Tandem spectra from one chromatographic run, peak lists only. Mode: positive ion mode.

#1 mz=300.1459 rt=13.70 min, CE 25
300.146 100
283.231 1
264.241 2
246.229 2
189.913 1
141.890 1
137.861 1
133.087 2
113.061 1
106.066 1
97.102 1
95.087 2
89.061 1
81.071 1
76.977 1

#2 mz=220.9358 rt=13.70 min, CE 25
206.163 2
203.180 4
203.144 2
196.986 2
175.149 3
175.114 3
175.075 2
161.134 3
136.955 3
133.102 2
121.102 2
109.102 2
109.066 2
105.070 2
95.087 3
90.978 100
81.071 2
80.026 2

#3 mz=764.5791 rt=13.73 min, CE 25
330.249 3
165.027 3
102.129 100
76.883 3
76.039 2

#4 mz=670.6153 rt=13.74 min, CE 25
670.614 100
167.646 1

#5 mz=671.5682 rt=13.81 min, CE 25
167.897 100

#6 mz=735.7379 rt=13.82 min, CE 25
264.270 6
168.026 3
110.921 3
88.113 100

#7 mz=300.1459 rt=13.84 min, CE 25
300.146 100
283.177 1
264.242 1
258.814 1
246.231 2
89.060 2
81.070 1

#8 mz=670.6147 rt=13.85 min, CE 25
670.614 100
167.645 1

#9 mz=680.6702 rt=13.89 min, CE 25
663.453 46
607.392 100
551.334 83
495.267 88
431.809 39
311.151 39
228.853 41
180.821 34
150.119 33

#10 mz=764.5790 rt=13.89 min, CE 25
644.599 26
623.505 2
231.628 3
102.129 100
98.250 2
97.256 2
84.416 2
83.648 2

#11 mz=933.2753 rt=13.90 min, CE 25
778.929 67
432.394 64
229.770 100

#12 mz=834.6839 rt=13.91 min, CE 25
834.683 100
207.999 1
184.074 1

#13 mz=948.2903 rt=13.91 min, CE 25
121.266 100
110.921 100

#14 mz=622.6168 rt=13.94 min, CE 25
604.607 13
586.591 4
574.593 2
340.357 3
298.817 1
282.279 14
264.270 100
264.236 2
252.269 10
250.254 2
236.239 2
226.835 3

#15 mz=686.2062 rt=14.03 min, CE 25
667.646 19
431.091 80
430.091 31
429.089 54
361.028 96
360.030 67
359.027 100
358.910 15
357.068 51
356.071 28
355.069 30
312.191 16
299.061 29
241.096 18
239.095 57
225.043 26
167.057 26
91.058 34

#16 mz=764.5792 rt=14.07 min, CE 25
396.827 2
353.848 2
230.681 2
212.517 2
135.617 1
102.129 100
80.802 2

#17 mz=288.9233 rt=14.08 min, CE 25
271.168 1
220.935 50
164.921 1
147.165 1
106.954 1
90.978 100

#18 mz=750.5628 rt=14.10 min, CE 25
750.558 2
621.936 2
584.417 2
108.921 3
88.113 100
79.975 2

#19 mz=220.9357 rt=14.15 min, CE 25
206.163 3
203.181 3
203.145 2
203.108 3
179.815 2
175.148 2
168.993 2
151.113 2
147.080 2
137.133 2
136.954 2
133.102 3
121.102 3
119.086 4
107.086 2
95.086 4
90.978 100
81.071 3

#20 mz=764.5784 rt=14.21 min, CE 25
764.588 4
678.995 3
675.618 2
623.513 3
491.380 4
428.198 3
102.129 100
90.104 2

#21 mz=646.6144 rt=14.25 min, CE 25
646.615 100
301.553 3
286.632 1
280.620 1
184.074 1

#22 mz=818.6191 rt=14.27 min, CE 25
818.617 100
694.517 2
572.653 2
429.153 2
254.128 2
240.831 2
228.155 5
214.929 2
198.085 2
184.074 2
90.955 3
81.012 2

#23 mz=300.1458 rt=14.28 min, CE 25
300.146 100
290.928 1
226.805 4
133.087 2
110.925 1
97.101 2
89.060 1
83.086 1
75.034 1

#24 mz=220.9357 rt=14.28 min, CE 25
203.180 3
203.144 2
203.108 3
179.107 2
175.148 3
161.133 3
149.810 2
135.081 2
133.102 3
130.943 2
121.102 2
119.864 2
119.087 4
111.081 2
95.087 2
90.978 100
81.071 3

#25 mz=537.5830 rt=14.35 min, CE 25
537.582 100
504.113 1
416.039 2
415.036 1
360.030 1
345.976 1
344.979 1
300.064 7
299.063 6
285.299 3
284.297 3
282.281 1
282.053 1
240.097 1
223.065 1
168.056 1
167.056 2
149.045 1

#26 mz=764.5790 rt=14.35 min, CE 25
764.582 5
441.015 2
382.135 2
376.835 2
288.924 2
102.129 100

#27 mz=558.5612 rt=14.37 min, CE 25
558.561 100
407.311 1
344.039 1
227.084 1
226.791 2
173.117 1
173.101 1
90.977 1
89.061 1

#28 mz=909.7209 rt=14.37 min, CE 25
909.717 100
821.624 4
781.596 2
769.612 1
699.512 1
653.478 6
627.452 6
599.507 1
333.205 11
259.886 1
229.103 3
101.084 2
101.077 3

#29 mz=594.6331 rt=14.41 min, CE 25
536.577 100
238.819 13
230.360 11
170.413 11
140.835 12
133.450 11

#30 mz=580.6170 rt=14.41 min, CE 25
541.192 2
536.649 2
536.579 100
497.822 3
385.085 3
284.297 3
229.271 3
110.931 2
95.086 4
86.005 2
85.102 2

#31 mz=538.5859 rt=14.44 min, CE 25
538.586 100
505.108 3
417.037 8
415.035 1
361.028 3
346.977 4
301.061 16
300.064 6
299.882 2
299.063 12
285.300 2
228.847 2
223.065 2
169.054 2
167.056 7
149.046 2
139.846 1
130.840 1

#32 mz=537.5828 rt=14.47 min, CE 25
537.582 100
504.110 2
416.039 4
360.031 2
345.979 2
344.978 1
300.063 12
299.063 10
285.299 1
284.295 1
282.056 1
240.097 1
239.096 1
223.064 1
168.057 2
167.056 4
149.046 2
91.058 1

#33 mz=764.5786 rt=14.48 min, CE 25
762.530 2
513.624 3
388.226 2
303.120 2
102.129 100

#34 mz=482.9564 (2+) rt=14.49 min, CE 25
825.768 100
783.730 2
482.956 40
426.396 2
413.389 4
301.527 3
288.924 2
283.176 9
278.896 2
206.435 1
177.113 3
140.144 36
133.087 5
91.749 3
89.061 5

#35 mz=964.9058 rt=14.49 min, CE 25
964.909 100
825.768 34
538.980 2
511.676 2
413.379 1
220.136 2
168.023 2
146.025 2
140.144 23

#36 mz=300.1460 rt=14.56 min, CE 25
300.146 100
247.889 1
133.087 1
110.901 1
109.102 1
101.039 1
97.101 1
95.086 1
89.061 2
81.071 2

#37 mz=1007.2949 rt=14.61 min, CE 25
929.538 30
837.991 29
640.698 29
639.799 32
534.690 29
512.721 28
417.401 31
343.054 31
309.841 30
226.817 100
143.961 30

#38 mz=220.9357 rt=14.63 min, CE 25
206.162 3
203.179 3
203.108 3
202.211 2
175.149 3
175.113 4
168.992 2
161.133 3
147.117 3
147.081 2
136.954 3
133.102 2
123.081 2
121.102 4
109.102 2
95.087 3
90.978 100
81.071 4

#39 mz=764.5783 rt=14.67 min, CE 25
701.291 2
596.579 2
391.669 2
333.893 2
320.900 3
300.162 2
284.826 2
221.155 2
184.021 2
102.129 100

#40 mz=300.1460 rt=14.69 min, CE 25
300.146 100
282.134 1
264.240 1
246.229 1
234.963 1
231.778 1
133.087 1
123.118 1
106.065 2
95.087 2
89.061 1
83.116 1
80.948 1

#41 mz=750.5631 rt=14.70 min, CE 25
750.569 7
155.535 4
138.587 4
120.927 4
106.181 5
88.113 100
80.810 5

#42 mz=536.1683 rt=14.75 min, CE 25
509.369 2
503.107 8
415.039 26
359.030 13
344.978 13
299.103 2
299.063 100
299.023 4
281.052 11
247.949 2
239.096 8
229.751 3
225.043 2
223.065 5
167.056 27
149.046 9
91.058 4

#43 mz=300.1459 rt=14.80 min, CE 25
300.146 100
252.051 1
247.171 2
233.204 1
177.854 1
165.908 1
151.071 1
144.879 1
75.034 1

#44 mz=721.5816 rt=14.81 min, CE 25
721.581 100
397.334 6
397.276 100
301.530 8
169.236 3
98.254 4
81.143 3
80.213 3
80.173 4
78.657 3

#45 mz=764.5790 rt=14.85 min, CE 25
465.354 3
360.180 2
102.129 100
86.106 2
80.009 2

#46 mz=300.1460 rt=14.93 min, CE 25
300.146 100
216.128 1
106.066 1
89.061 3
81.071 1
80.095 1
75.034 2

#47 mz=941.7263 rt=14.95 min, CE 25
941.724 100
687.503 1
685.485 9
661.488 8
637.264 1
575.509 2
563.693 1
482.842 1
367.226 13
173.134 1
144.880 1
110.922 1

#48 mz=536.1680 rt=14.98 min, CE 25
503.110 7
433.046 2
415.038 26
359.030 13
355.071 2
344.977 13
299.092 2
299.063 100
299.024 3
281.052 10
239.095 8
225.044 2
223.064 4
221.086 2
197.082 4
167.056 23
149.045 6
91.058 4

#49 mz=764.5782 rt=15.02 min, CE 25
435.587 2
410.024 2
320.588 2
164.185 2
141.754 2
138.308 2
102.129 100
87.639 2
81.660 2
75.227 2

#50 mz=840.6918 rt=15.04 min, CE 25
719.678 41
453.896 43
320.661 44
221.251 35
197.082 100
177.945 44

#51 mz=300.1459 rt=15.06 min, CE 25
300.146 100
265.920 1
265.178 1
264.814 1
246.231 2
229.860 2
161.856 1
133.087 1
109.102 1
108.035 1
106.979 1
89.060 2
81.071 1
75.035 1

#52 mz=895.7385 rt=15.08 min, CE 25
895.738 100
639.501 4
615.497 2
613.480 6
599.506 1
597.489 1
535.923 1
319.226 3
293.211 1
215.180 1
186.882 1
144.144 1
81.071 1
80.046 1

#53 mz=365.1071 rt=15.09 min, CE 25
365.106 100
203.053 3
130.101 2
90.977 4
79.095 2

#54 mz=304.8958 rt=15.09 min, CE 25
287.165 4
245.117 4
237.975 3
236.908 6
220.913 3
164.921 3
111.118 5
90.978 100
80.949 5

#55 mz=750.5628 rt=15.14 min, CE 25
750.570 5
525.817 4
479.405 5
477.400 3
451.378 6
202.116 4
151.932 3
88.113 100

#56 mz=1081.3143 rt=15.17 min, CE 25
827.700 72
809.309 77
631.671 100
566.520 79
263.131 73
116.842 61
107.085 62
81.109 62

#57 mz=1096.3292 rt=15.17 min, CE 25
408.623 71
251.076 80
230.184 100
221.489 68
186.349 60
98.258 71
85.405 66
78.876 72

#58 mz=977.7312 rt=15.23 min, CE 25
745.586 18
677.460 55
661.463 42
631.459 100
603.459 30
561.375 26
547.363 46
533.379 20
505.351 36
489.355 39
461.362 94
449.290 26
377.269 30
265.142 46
253.071 26
228.150 18
181.048 36
102.128 29

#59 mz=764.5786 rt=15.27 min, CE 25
678.966 2
623.498 3
376.692 2
315.803 2
281.136 2
110.926 2
102.129 100

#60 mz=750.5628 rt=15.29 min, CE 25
750.567 5
657.488 4
389.702 4
121.835 3
88.113 100

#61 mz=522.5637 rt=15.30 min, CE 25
522.563 100
298.311 1

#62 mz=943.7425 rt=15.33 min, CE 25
943.740 100
687.500 9
661.486 8
577.525 2
367.225 19
316.913 1
235.923 1
135.824 1
104.864 2
104.857 3
95.087 1

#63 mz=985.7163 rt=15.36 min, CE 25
985.714 100
677.478 24
677.346 1
655.498 2
537.311 1
347.260 4
331.225 3
329.249 1
291.233 7
165.129 1
110.922 1
108.008 1
88.113 4
81.885 1

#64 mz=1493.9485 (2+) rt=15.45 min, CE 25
1493.949 71
1213.711 6
895.451 100
877.439 58
797.477 3
741.447 12
625.523 13
600.509 7
599.507 72
597.203 4
461.209 4
296.953 27
278.942 36
263.238 4
198.976 5
99.491 3
95.086 4
81.071 4

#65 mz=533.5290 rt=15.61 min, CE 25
533.529 100
133.376 1

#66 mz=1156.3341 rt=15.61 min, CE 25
906.242 40
369.325 32
301.556 100
242.381 33
126.214 30
125.715 31

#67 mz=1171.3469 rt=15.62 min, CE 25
771.563 28
544.359 100
358.169 30
110.926 26

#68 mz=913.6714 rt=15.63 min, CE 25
913.665 100
876.955 6
845.662 8
401.968 5
188.951 4
88.113 13

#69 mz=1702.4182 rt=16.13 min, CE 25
876.715 24
875.712 100
850.700 17
849.696 72
622.492 1
621.488 7
599.505 3
596.475 2
595.471 14
574.495 1
573.490 7
569.456 3
547.475 2
218.917 1
97.298 4
95.086 1
94.408 2
81.071 1

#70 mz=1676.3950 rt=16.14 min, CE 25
900.725 2
875.712 26
850.694 2
849.697 100
848.685 2
823.682 13
621.486 2
599.505 2
597.489 1
595.472 8
573.491 4
571.474 2
569.456 2
547.474 2
301.553 2
212.415 1
95.086 1
94.408 3

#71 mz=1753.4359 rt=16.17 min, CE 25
926.730 3
925.729 16
901.728 3
900.715 20
899.712 100
876.714 8
875.713 49
873.698 4
849.699 5
645.489 4
643.471 6
621.489 5
595.472 4
573.488 2
571.472 4
549.490 3
351.230 3
99.965 4

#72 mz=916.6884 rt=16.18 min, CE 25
916.693 28
605.545 4
604.540 7
603.534 7
602.523 4
601.519 3
579.533 1
577.521 2
264.269 1
109.102 2
101.852 1
97.102 1
95.086 2
89.116 11
88.113 100
83.086 2
81.071 2

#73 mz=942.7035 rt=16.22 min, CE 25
942.707 21
89.116 12
88.113 100

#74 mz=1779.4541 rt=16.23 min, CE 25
951.746 5
926.732 16
925.729 100
901.729 4
900.718 2
899.714 6
876.717 6
875.713 41
669.489 6
647.506 2
645.489 4
623.505 2
619.472 2
597.489 8
575.506 4
351.231 3
102.863 1
102.855 3

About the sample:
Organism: Mus musculus
MS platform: Thermo Q Exactive Plus Orbitrap
Genotype: LBP overexpression knock-in (LBP KI/KI)
Material: liver
Method: positive mode, reversed phase C18
Time: 16 weeks
Treatment: high-fat diet
Run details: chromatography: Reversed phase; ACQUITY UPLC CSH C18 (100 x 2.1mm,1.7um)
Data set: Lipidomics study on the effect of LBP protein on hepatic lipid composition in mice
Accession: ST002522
